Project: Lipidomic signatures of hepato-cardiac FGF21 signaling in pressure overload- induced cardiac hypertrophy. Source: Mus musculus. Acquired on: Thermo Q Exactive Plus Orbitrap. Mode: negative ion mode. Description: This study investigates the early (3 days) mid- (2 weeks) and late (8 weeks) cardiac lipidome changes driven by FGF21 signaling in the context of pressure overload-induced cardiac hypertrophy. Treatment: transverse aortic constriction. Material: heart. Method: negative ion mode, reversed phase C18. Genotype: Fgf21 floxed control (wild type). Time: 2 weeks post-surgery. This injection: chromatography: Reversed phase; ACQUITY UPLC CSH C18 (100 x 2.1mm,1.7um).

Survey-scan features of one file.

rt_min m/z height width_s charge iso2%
16.91 314.766 1.2e5 7 - -
16.91 340.860 1.2e5 7 - -
16.91 226.909 1.2e5 10 - -
16.91 213.910 1.1e5 13 - -
16.91 268.876 9.7e4 9 - -
16.91 176.825 8.7e4 6 - -
16.91 166.834 8.6e4 8 - -
16.91 241.010 8.4e4 150 - -
16.91 255.822 7.6e4 10 - -
16.91 157.049 7.1e4 13 - -
16.91 201.847 7.0e4 13 - -
16.91 244.917 6.9e4 33 - -
16.91 322.798 6.7e4 6 - -
16.92 197.962 1.9e5 6 - -
16.92 342.856 1.6e5 7 - -
16.92 242.176 1.5e5 7 - -
16.92 723.480 1.1e5 5 2 -
16.92 173.868 1.1e5 6 - -
16.92 201.112 1.1e5 10 - -
16.92 294.951 1.1e5 8 - -
16.92 210.916 1.0e5 10 - -
16.92 241.856 8.7e4 7 - -
16.92 275.166 8.5e4 6 - -
16.92 175.865 7.9e4 6 - -
16.92 331.829 7.9e4 6 - -
16.92 294.897 7.8e4 10 - -
16.92 343.853 7.5e4 6 - -
16.92 239.092 7.3e4 65 - -
16.92 257.819 7.3e4 12 - -
16.92 166.835 6.6e4 8 - -
16.93 191.856 2.3e5 7 - -
16.93 172.831 2.1e5 7 - -
16.93 156.980 2.0e5 139 - -
16.93 199.848 1.4e5 10 - -
16.93 183.897 1.3e5 6 - -
16.93 261.914 1.1e5 7 - -
16.93 206.972 9.4e4 11 - -
16.93 332.827 7.8e4 8 - -
16.93 213.865 7.7e4 11 - -
16.93 161.888 6.8e4 6 - -
